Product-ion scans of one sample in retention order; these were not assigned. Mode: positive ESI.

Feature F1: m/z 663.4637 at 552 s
over 50% | 495.2646 / 439.2013
20 to 50% | 551.3279 / 383.1402 / 496.2705 / 327.0771 / 552.3304
5 to 20% | 440.2065 / 607.3920 / 384.1485 / 608.3909 / 251.0422 / 497.2738 / 328.0877 / 147.1163 / 502.3856 / 185.1766
up to 5% | 158.1611

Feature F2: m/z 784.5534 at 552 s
over 50% | 122.0969
5 to 20% | 123.0945 / 107.0749 / 495.2615 / 685.4440 / 439.2011 / 122.1307 / 782.5845 / 125.0758 / 608.4186 / 124.1103 / 121.9285 / 124.0878 / 122.9393 / 172.0417 / 116.0863 / 226.9601 / 240.9013

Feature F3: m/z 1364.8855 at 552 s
over 50% | 701.4072
20 to 50% | 702.4039
5 to 20% | 663.4659 / 663.6780 / 607.3888 / 605.7839 / 226.9491 / 106.9498 / 107.9621 / 699.4698 / 496.2876 / 497.8584 / 544.7886 / 467.1247 / 664.4593 / 243.9381 / 442.8564 / 624.0143

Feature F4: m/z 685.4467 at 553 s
over 50% | 496.2645 / 440.2129 / 683.4375 / 497.2740 / 441.2114 / 552.3280 / 680.6288 / 328.0820 / 553.3233 / 526.9407 / 346.7867 / 675.2280 / 583.3157
20 to 50% | 425.2306 / 665.4399 / 670.9320 / 382.3685 / 537.1458

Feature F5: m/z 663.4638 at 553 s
over 50% | 495.2649 / 439.2013 / 551.3273 / 383.1416
20 to 50% | 496.2673 / 552.3326 / 384.1479 / 440.2059 / 327.0755
5 to 20% | 553.3295 / 607.3805 / 663.4540 / 441.2152 / 608.4070 / 328.0646 / 307.1094 / 497.2659 / 252.0428

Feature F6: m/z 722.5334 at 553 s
over 50% | 685.4311
20 to 50% | 686.4346
5 to 20% | 551.3240
up to 5% | 495.2575 / 686.5650 / 385.4335 / 208.9071 / 316.0411 / 258.1619 / 315.7616 / 656.4373 / 684.9124 / 692.8529 / 244.7282 / 440.2117 / 557.8825 / 680.8354 / 703.4488

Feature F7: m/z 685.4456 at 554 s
over 50% | 526.3336 / 439.2034 / 640.9352 / 138.0545 / 416.8184 / 355.1649 / 250.1727 / 211.0298 / 158.8929 / 441.2043 / 609.4586 / 390.9865 / 218.9171 / 677.3764 / 434.2249 / 683.0135 / 326.0402 / 344.0755

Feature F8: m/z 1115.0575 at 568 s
over 50% | 194.0347
20 to 50% | 196.0322
5 to 20% | 114.1007 / 204.0372 / 525.6951 / 881.4563 / 55.0484 / 69.0726 / 129.9368 / 192.0186 / 365.6538 / 299.0558 / 202.0209 / 578.9026 / 177.0350 / 195.0396 / 710.5946 / 933.6500

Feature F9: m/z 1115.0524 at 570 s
over 50% | 194.0359
20 to 50% | 196.0327 / 195.0380
5 to 20% | 65.0795 / 921.8954 / 63.0738 / 195.0719 / 920.4940 / 290.1266 / 226.9583 / 298.1306 / 1013.9500 / 192.0151 / 794.8091 / 232.9278 / 193.0230 / 204.0116 / 417.9450

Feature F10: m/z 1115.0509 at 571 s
over 50% | 194.0349
20 to 50% | 196.0343 / 831.4744 / 175.1517
5 to 20% | 192.0206 / 45.0084 / 178.0213 / 887.1608 / 197.0324 / 839.7878 / 195.0383 / 204.0398 / 815.1533 / 954.3662 / 179.0078 / 907.6163 / 204.0057 / 808.4902

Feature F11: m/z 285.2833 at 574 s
over 50% | 189.1410 / 202.0942 / 147.0765 / 188.8619 / 227.8915 / 131.1122 / 198.9266 / 135.9857 / 196.9776 / 198.1302 / 191.8770 / 206.9700 / 216.9485
20 to 50% | 152.0588 / 199.9215

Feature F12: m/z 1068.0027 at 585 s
over 50% | 164.9838 / 174.9814 / 1001.9396
20 to 50% | 176.9685 / 1021.9558 / 146.9751 / 537.6765 / 812.5411 / 1003.9474 / 831.1354 / 863.2208 / 1002.9891 / 860.6089 / 166.9837 / 1033.1780 / 621.7936 / 699.0064 / 924.0526

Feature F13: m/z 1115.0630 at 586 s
over 50% | 194.0351
20 to 50% | 176.0247 / 601.5737 / 192.0269 / 174.0052
5 to 20% | 811.6228 / 196.0293 / 1017.5583 / 394.8645 / 325.6702 / 532.4285 / 566.9166 / 158.9732 / 170.9419 / 597.9571 / 413.2705 / 1001.6602 / 70.0753

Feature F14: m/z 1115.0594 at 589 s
over 50% | 194.0375
20 to 50% | 196.0334
5 to 20% | 194.0806 / 197.0335 / 226.9521 / 922.0013 / 176.0379 / 489.3158 / 191.1031 / 695.1288 / 191.0178 / 559.3787 / 533.2554 / 603.6354 / 140.0682 / 652.9087 / 1021.5173 / 358.0551

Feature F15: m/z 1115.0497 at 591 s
over 50% | 194.0334
20 to 50% | 196.0352
5 to 20% | 813.1145 / 197.0419 / 176.0209 / 183.0163 / 195.0430 / 192.0204 / 107.9689 / 152.9731 / 254.0089 / 193.9780 / 733.1104 / 922.0333 / 931.8800 / 1107.4075 / 791.2325 / 176.0484

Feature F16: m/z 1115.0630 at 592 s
over 50% | 194.0375
20 to 50% | 196.0319 / 936.1802 / 193.9862
5 to 20% | 195.0466 / 199.0613 / 840.5375 / 732.9702 / 67.0497 / 905.4707 / 134.9803 / 578.9066 / 902.7180 / 197.0334 / 195.0271 / 837.9717 / 732.6577 / 148.9773

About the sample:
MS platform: maXis
Study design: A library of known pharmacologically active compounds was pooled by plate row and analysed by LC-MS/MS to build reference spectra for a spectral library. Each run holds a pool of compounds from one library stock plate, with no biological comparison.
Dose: 10 µM
Extract: methanol
Run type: standard
Project: NIH Pharmacologically Active Library
Repository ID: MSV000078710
